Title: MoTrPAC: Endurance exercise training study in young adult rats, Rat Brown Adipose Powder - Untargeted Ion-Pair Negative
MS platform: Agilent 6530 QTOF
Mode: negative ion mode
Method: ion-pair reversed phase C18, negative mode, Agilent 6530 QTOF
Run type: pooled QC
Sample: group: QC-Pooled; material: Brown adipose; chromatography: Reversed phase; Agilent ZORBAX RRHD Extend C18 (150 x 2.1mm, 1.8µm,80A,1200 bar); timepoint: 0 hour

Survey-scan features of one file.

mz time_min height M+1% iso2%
641.170 14.85 3.0e3 - -
295.228 14.85 2.9e3 - -
758.408 14.85 2.7e3 64 -
810.238 14.85 2.4e3 - -
685.274 14.85 2.2e3 - -
822.611 14.85 2.1e3 - -
225.186 14.87 6.4e3 - -
603.349 14.87 6.4e3 - -
407.188 14.87 6.3e3 - -
673.358 14.87 6.0e3 53 26
739.282 14.87 5.5e3 - -
556.193 14.87 5.2e3 - -
378.157 14.87 4.9e3 - -
979.493 14.87 3.9e3 68 -
818.501 14.87 3.8e3 61 -
669.296 14.87 2.6e3 - -
726.147 14.87 2.6e3 - -
468.242 14.87 2.5e3 - -
904.367 14.87 2.4e3 - -
852.585 14.87 2.3e3 - -
492.167 14.87 2.1e3 - -
651.376 14.88 8.4e3 40 -
592.252 14.88 8.0e3 - -
758.335 14.88 5.1e3 36 21
833.465 14.88 3.1e3 - -
677.229 14.88 2.9e3 - -
998.289 14.88 2.3e3 66 -
659.346 14.88 2.1e3 - -
429.261 14.90 9.5e3 - -
453.262 14.90 8.0e3 38 -
844.516 14.90 7.8e3 59 -
566.331 14.90 7.7e3 - -
666.299 14.90 7.3e3 - -
531.348 14.90 7.3e3 - -
366.266 14.90 5.5e3 - -
920.027 14.90 4.1e3 31 -
132.924 14.90 3.9e3 - -
528.276 14.90 3.7e3 - -
1005.007 14.90 3.3e3 - -
929.495 14.90 3.3e3 - -
503.333 14.90 2.8e3 - -
1013.269 14.90 2.4e3 47 -
1098.246 14.90 2.2e3 - -
1089.996 14.90 2.1e3 - -
750.073 14.92 8.3e3 26 -
835.050 14.92 6.1e3 27 15
843.312 14.92 4.8e3 45 22
496.143 14.92 4.7e3 45 -
297.244 14.92 3.6e3 - -
928.290 14.92 3.5e3 49 -
367.216 14.92 2.8e3 - -
467.311 14.92 2.2e3 - -
436.253 14.95 8.8e3 28 -
850.469 14.95 8.8e3 - -
714.299 14.95 6.4e3 38 -
694.235 14.95 5.9e3 - -
892.518 14.95 5.9e3 - -
779.211 14.95 4.3e3 - -
303.233 14.95 3.2e3 - -
799.275 14.95 3.2e3 - -
594.302 14.95 3.0e3 - -
1026.321 14.95 2.6e3 38 -
944.943 14.95 2.0e3 - -
279.233 14.97 9.6e3 - -
826.470 14.97 7.5e3 56 -
953.494 14.97 6.0e3 56 -
1002.322 14.97 5.9e3 54 25
482.349 14.97 4.8e3 - -
848.452 14.97 3.6e3 - -
435.212 14.97 3.5e3 - -
986.609 14.97 3.5e3 - -
1123.447 14.97 3.4e3 - -
972.372 14.97 3.4e3 44 -
1038.472 14.97 3.2e3 57 -
864.189 14.97 2.8e3 - -
740.257 14.97 2.4e3 - -
706.286 14.97 2.2e3 - -
755.213 14.98 6.8e3 37 -
1128.587 14.98 6.5e3 54 -
840.190 14.98 4.9e3 - -
1001.564 14.98 4.9e3 - -
1091.646 14.98 3.8e3 50 -
1030.208 14.98 3.7e3 - -
925.166 14.98 3.2e3 - -
1115.187 14.98 2.9e3 - -
485.326 14.98 2.9e3 - -
854.501 14.98 2.9e3 49 -
656.267 15.00 9.2e3 29 -
687.325 15.00 7.1e3 41 -
945.231 15.00 6.9e3 36 -
684.349 15.00 6.1e3 37 -
1114.624 15.00 3.8e3 - -
423.250 15.00 3.0e3 - -
446.288 15.00 3.0e3 - -
275.201 15.00 2.6e3 - -
383.293 15.00 2.2e3 - -
826.225 15.00 2.2e3 - -
655.422 15.02 8.2e3 58 -
1052.337 15.02 8.2e3 62 27
948.371 15.02 7.2e3 41 -
557.363 15.02 7.1e3 44 20
543.307 15.02 6.3e3 - -
1104.588 15.02 5.9e3 48 -
731.210 15.02 4.3e3 - -
741.246 15.02 3.7e3 24 -
546.285 15.02 3.3e3 - -
816.189 15.02 3.0e3 - -
1189.566 15.02 2.8e3 40 -
399.251 15.02 2.6e3 - -
646.233 15.03 6.0e3 24 -
412.252 15.03 5.9e3 - -
844.516 15.03 5.9e3 - -
558.288 15.03 5.6e3 - -
1090.622 15.03 3.8e3 - -
540.333 15.03 3.7e3 - -
620.356 15.03 2.6e3 - -
1165.565 15.03 2.5e3 64 -
554.302 15.03 2.4e3 - -
522.293 15.03 2.4e3 - -
1080.587 15.05 5.0e3 56 -
1091.185 15.05 4.8e3 38 -
1097.678 15.05 4.2e3 62 -
830.501 15.05 4.0e3 52 -
1006.208 15.07 8.0e3 31 15
858.532 15.07 7.6e3 50 23
881.569 15.07 7.6e3 - -
271.228 15.07 5.1e3 - -
349.205 15.07 4.2e3 - -
1176.163 15.07 3.2e3 44 -
943.511 15.07 2.9e3 54 -
816.486 15.07 2.2e3 39 -
251.201 15.08 5.5e3 - -
532.192 15.08 4.4e3 - -
617.169 15.08 4.3e3 - -
433.236 15.08 3.4e3 - -
702.148 15.08 2.8e3 - -
671.353 15.08 2.1e3 - -
608.346 15.08 2.1e3 - -
424.178 15.10 9.7e3 - -
682.283 15.10 9.7e3 45 -
1050.320 15.10 7.0e3 49 -
767.261 15.10 5.0e3 40 -
472.303 15.10 4.3e3 - -
568.252 15.10 3.6e3 - -
852.238 15.10 3.2e3 - -
614.333 15.10 2.3e3 - -
1022.195 15.10 2.0e3 - -
405.261 15.12 6.1e3 - -
611.272 15.12 5.4e3 34 -
342.265 15.12 3.7e3 - -
567.288 15.12 3.5e3 - -
409.307 15.12 2.5e3 - -
653.229 15.12 2.2e3 - -
696.251 15.12 2.2e3 - -
464.279 15.12 2.1e3 - -
937.214 15.12 2.1e3 - -
307.195 15.13 7.0e3 - -
647.322 15.13 6.1e3 - -
628.362 15.13 5.0e3 - -
469.291 15.13 3.1e3 - -
231.944 15.13 3.1e3 - -
716.315 15.13 2.4e3 - -
1076.654 15.13 2.3e3 66 -
570.318 15.13 2.1e3 - -
897.231 15.15 9.1e3 32 11
982.209 15.15 7.1e3 28 -
573.423 15.15 5.2e3 36 -
1052.654 15.15 4.3e3 62 -
1067.185 15.15 4.3e3 39 -
1152.164 15.15 3.7e3 - -
834.532 15.15 3.7e3 67 -
569.321 15.15 3.5e3 59 -
1137.631 15.15 3.4e3 - -
445.294 15.15 3.0e3 - -
680.363 15.15 3.0e3 60 -
504.286 15.15 2.6e3 - -
820.518 15.15 2.1e3 - -
389.308 15.16 7.8e3 33 -
607.262 15.16 7.0e3 - -
911.764 15.16 3.4e3 - -
406.264 15.16 2.8e3 - -
367.232 15.16 2.7e3 - -
714.222 15.16 2.6e3 - -
883.583 15.16 2.5e3 - -
457.401 15.16 2.4e3 - -
592.326 15.16 2.1e3 - -
381.232 15.18 8.1e3 33 -
470.262 15.18 6.6e3 - -
558.208 15.18 6.6e3 25 -
643.186 15.18 5.5e3 - -
401.899 15.18 4.6e3 - -
728.163 15.18 4.4e3 - -
594.133 15.18 3.8e3 28 -
813.140 15.18 3.4e3 - -
629.244 15.18 3.3e3 - -
593.368 15.18 2.6e3 - -
656.366 15.18 2.6e3 - -
898.118 15.18 2.2e3 - -
594.268 15.20 9.4e3 30 -
571.854 15.20 5.7e3 - -
